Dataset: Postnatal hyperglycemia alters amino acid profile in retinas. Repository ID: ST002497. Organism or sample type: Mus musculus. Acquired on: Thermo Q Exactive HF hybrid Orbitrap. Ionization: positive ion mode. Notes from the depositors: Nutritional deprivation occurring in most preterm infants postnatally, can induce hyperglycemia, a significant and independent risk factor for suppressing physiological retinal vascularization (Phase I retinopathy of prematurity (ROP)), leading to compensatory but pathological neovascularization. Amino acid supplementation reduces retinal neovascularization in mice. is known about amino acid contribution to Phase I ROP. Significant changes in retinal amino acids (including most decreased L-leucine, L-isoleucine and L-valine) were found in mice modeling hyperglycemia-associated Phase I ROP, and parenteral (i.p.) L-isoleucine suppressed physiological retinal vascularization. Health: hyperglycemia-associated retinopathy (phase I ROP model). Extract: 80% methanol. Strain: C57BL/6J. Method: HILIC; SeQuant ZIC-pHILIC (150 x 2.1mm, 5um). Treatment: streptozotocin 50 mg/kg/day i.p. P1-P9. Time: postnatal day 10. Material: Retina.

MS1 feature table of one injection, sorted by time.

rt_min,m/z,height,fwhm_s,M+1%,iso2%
2.71,249.185,5.7e4,16,-,-
2.71,485.358,5.3e4,14,-,-
2.71,412.180,5.0e4,11,-,-
2.74,703.575,3.7e5,32,40,-
2.74,328.212,3.3e5,16,21,-
2.74,239.128,2.8e5,14,-,-
2.74,210.135,2.8e5,12,-,-
2.74,118.065,2.7e5,15,-,-
2.74,404.058,2.1e5,16,22,-
2.74,246.098,1.9e5,14,-,-
2.74,246.152,1.4e5,12,-,-
2.74,426.357,1.4e5,20,-,-
2.74,209.060,1.4e5,14,-,-
2.74,111.044,1.3e5,24,-,-
2.74,429.207,1.3e5,15,-,-
2.74,281.102,1.2e5,14,-,-
2.74,338.142,1.0e5,12,-,-
2.74,263.200,1.0e5,14,-,-
2.74,507.184,9.6e4,18,-,-
2.74,201.136,8.9e4,16,-,-
2.74,321.169,8.7e4,14,-,-
2.74,249.112,8.1e4,23,-,-
2.74,300.194,7.5e4,12,-,-
2.74,93.070,6.3e4,14,-,-
2.74,460.269,6.3e4,7,-,-
2.74,269.175,5.9e4,14,-,-
2.74,355.368,5.4e4,16,-,-
2.74,253.179,5.2e4,24,-,-
2.74,309.169,5.0e4,12,-,-
2.74,436.254,4.8e4,9,-,-
2.74,313.237,4.6e4,16,-,-
2.74,255.122,4.3e4,9,-,-
2.77,232.169,4.0e5,16,-,-
2.77,235.133,2.9e5,18,-,-
2.77,258.206,2.7e5,16,-,-
2.77,367.269,2.0e5,12,-,-
2.77,225.148,1.7e5,18,-,-
2.77,409.162,1.1e5,19,-,-
2.77,302.232,7.4e4,10,-,-
2.77,297.072,7.2e4,15,-,-
2.77,308.206,6.2e4,11,-,-
2.77,380.233,5.8e4,14,-,-
2.77,354.993,5.5e4,16,-,-
2.77,249.148,5.5e4,27,-,-
2.80,218.067,3.1e5,12,-,-
2.80,228.195,3.1e5,18,-,-
2.80,177.113,3.0e5,11,-,-
2.80,241.086,1.5e5,16,-,-
2.80,387.043,1.1e5,18,-,-
2.80,328.154,9.7e4,14,-,-
2.80,249.171,9.4e4,12,-,-
2.80,256.169,9.3e4,14,-,-
2.80,456.316,9.1e4,14,-,-
2.80,172.169,9.1e4,10,-,-
2.80,211.169,7.7e4,14,-,-
2.80,291.180,6.6e4,11,-,-
2.80,209.154,6.1e4,26,-,-
2.80,236.164,5.6e4,11,-,-
2.80,265.179,5.5e4,12,-,-
2.80,162.091,5.5e4,12,-,-
2.80,250.180,5.1e4,14,-,-
2.80,273.196,4.7e4,10,-,-
2.80,253.216,4.1e4,15,-,-
2.83,191.164,2.4e5,14,-,-
2.83,158.154,1.9e5,12,-,-
2.83,260.077,9.4e4,14,-,-
2.83,526.314,7.4e4,27,-,-
2.83,267.062,7.0e4,11,-,-
2.83,244.227,6.5e4,15,-,-
2.83,246.149,6.3e4,10,-,-
2.83,235.169,5.5e4,12,-,-
2.83,127.112,5.1e4,9,-,-
2.85,243.127,4.0e5,12,-,-
2.85,295.180,3.7e5,19,20,-
2.85,400.342,3.4e5,18,32,-
2.85,192.138,1.4e5,12,-,-
2.85,335.211,1.2e5,15,-,-
2.85,236.128,1.1e5,13,-,-
2.85,213.091,1.0e5,18,-,-
2.85,220.133,1.0e5,24,-,-
2.85,217.122,9.5e4,20,-,-
2.85,448.342,8.3e4,15,-,-
2.85,552.510,7.8e4,12,-,-
2.85,611.369,7.7e4,9,-,-
2.85,214.180,7.7e4,7,-,-
2.85,181.122,7.7e4,13,-,-
2.85,290.009,7.1e4,16,-,-
2.85,400.244,6.5e4,23,-,-
2.85,197.153,6.2e4,10,-,-
2.85,191.143,5.7e4,9,-,-
2.85,302.196,5.4e4,12,-,-
2.85,223.169,5.4e4,17,-,-
2.85,404.358,5.1e4,14,-,-
2.85,163.112,5.1e4,20,-,-
2.85,370.259,5.0e4,12,-,-
2.85,101.071,4.2e4,10,-,-
2.88,331.204,3.7e5,12,19,-
2.88,526.293,3.5e5,20,28,-
2.88,207.159,3.5e5,12,-,-
2.88,361.985,3.3e5,32,-,-
2.88,524.371,3.0e5,21,33,-
2.88,230.134,2.8e5,12,-,-
2.88,224.185,2.7e5,12,-,-
2.88,187.080,2.7e5,13,-,-
2.88,482.324,2.5e5,23,33,-
2.88,522.355,2.4e5,22,41,-
2.88,255.159,2.0e5,15,-,-
2.88,216.195,1.9e5,16,-,-
2.88,188.126,1.8e5,10,-,-
2.88,568.340,1.8e5,22,38,-
2.88,224.128,1.7e5,13,-,-
2.88,276.138,1.5e5,12,-,-
2.88,187.173,1.5e5,12,-,-
2.88,226.193,1.5e5,18,-,-
2.88,237.148,1.2e5,13,-,-
2.88,288.013,1.1e5,20,-,-
2.88,439.084,1.1e5,14,-,-
2.88,218.154,9.4e4,20,-,-
2.88,217.107,9.4e4,7,-,-
2.88,260.131,7.7e4,17,-,-
2.88,200.164,6.7e4,8,-,-
2.88,272.185,6.4e4,10,-,-
2.88,480.308,6.3e4,20,-,-
2.88,351.155,5.5e4,11,-,-
2.91,332.085,3.3e5,20,-,-
2.91,202.122,3.2e5,15,-,-
2.91,762.600,3.1e5,14,-,-
2.91,624.272,2.8e5,10,39,-
2.91,240.161,2.5e5,11,-,-
2.91,449.385,2.4e5,13,34,-
2.91,304.180,2.3e5,19,-,-
2.91,398.274,2.2e5,12,-,-
2.91,290.074,1.8e5,14,-,-
2.91,502.292,1.8e5,18,-,-
2.91,251.127,1.8e5,10,-,-
2.91,477.177,1.5e5,11,-,-
2.91,211.096,1.4e5,8,-,-
2.91,334.083,1.4e5,22,-,-
2.91,188.123,1.2e5,10,-,-
2.91,544.340,1.1e5,17,-,-
2.91,424.342,1.1e5,18,-,-
2.91,398.326,9.5e4,17,-,-
2.91,519.188,9.0e4,11,-,-
2.91,169.122,8.3e4,17,-,-
2.91,219.138,8.3e4,22,-,-
2.91,193.122,8.3e4,11,-,-
2.91,397.073,7.8e4,10,-,-
2.91,298.147,7.4e4,19,-,-
2.91,223.133,7.3e4,12,-,-
2.91,207.138,7.3e4,14,-,-
2.91,494.324,6.8e4,19,-,-
2.91,292.072,6.8e4,11,-,-
2.91,441.081,6.5e4,12,-,-
2.91,267.158,6.5e4,36,-,-
2.91,326.962,6.5e4,15,-,-
2.91,246.170,6.2e4,22,-,-
2.91,239.164,6.2e4,17,-,-
2.91,438.298,6.1e4,20,-,-
2.91,266.222,6.1e4,7,-,-
2.91,904.773,5.3e4,15,-,-
2.91,628.322,4.8e4,15,-,-
2.94,260.185,3.6e5,11,-,-
2.94,223.096,2.3e5,11,-,-
2.94,225.135,2.2e5,13,-,-
2.94,149.060,1.3e5,14,-,-
2.94,262.122,1.2e5,17,-,-
2.94,180.159,1.2e5,11,-,-
2.94,204.105,1.2e5,9,-,-
2.94,86.006,1.2e5,17,-,-
2.94,336.119,9.3e4,12,-,-
2.94,163.031,8.6e4,15,-,-
2.94,204.138,7.1e4,17,-,-
2.94,199.132,6.4e4,22,-,-
2.94,206.117,5.3e4,11,-,-
2.94,279.251,4.8e4,10,-,-
2.94,100.530,4.4e4,6,-,-
2.96,258.148,3.8e5,17,21,-
2.96,258.115,3.0e5,19,-,-
2.96,268.211,1.6e5,11,-,-
2.96,237.898,1.4e5,9,63,-
2.96,454.292,1.4e5,13,-,-
2.96,180.031,1.2e5,10,-,-
2.96,462.287,1.2e5,11,-,-
2.96,238.299,1.1e5,14,-,-
2.96,241.154,1.0e5,21,-,-
2.96,211.133,9.9e4,35,-,-
2.96,325.222,9.9e4,14,-,-
2.96,342.248,7.6e4,10,-,-
2.96,213.328,7.3e4,12,-,-
2.96,540.473,7.0e4,9,-,-
2.96,165.046,6.8e4,9,-,-
2.96,152.026,6.2e4,10,-,-
2.96,313.175,5.4e4,34,-,-
2.96,238.365,4.8e4,9,-,-
2.96,255.974,4.6e4,18,-,-
2.99,166.042,3.9e5,15,-,-
2.99,230.084,3.6e5,9,-,-
2.99,395.338,3.5e5,9,25,-
2.99,89.071,2.5e5,10,-,-
2.99,196.144,2.3e5,14,-,-
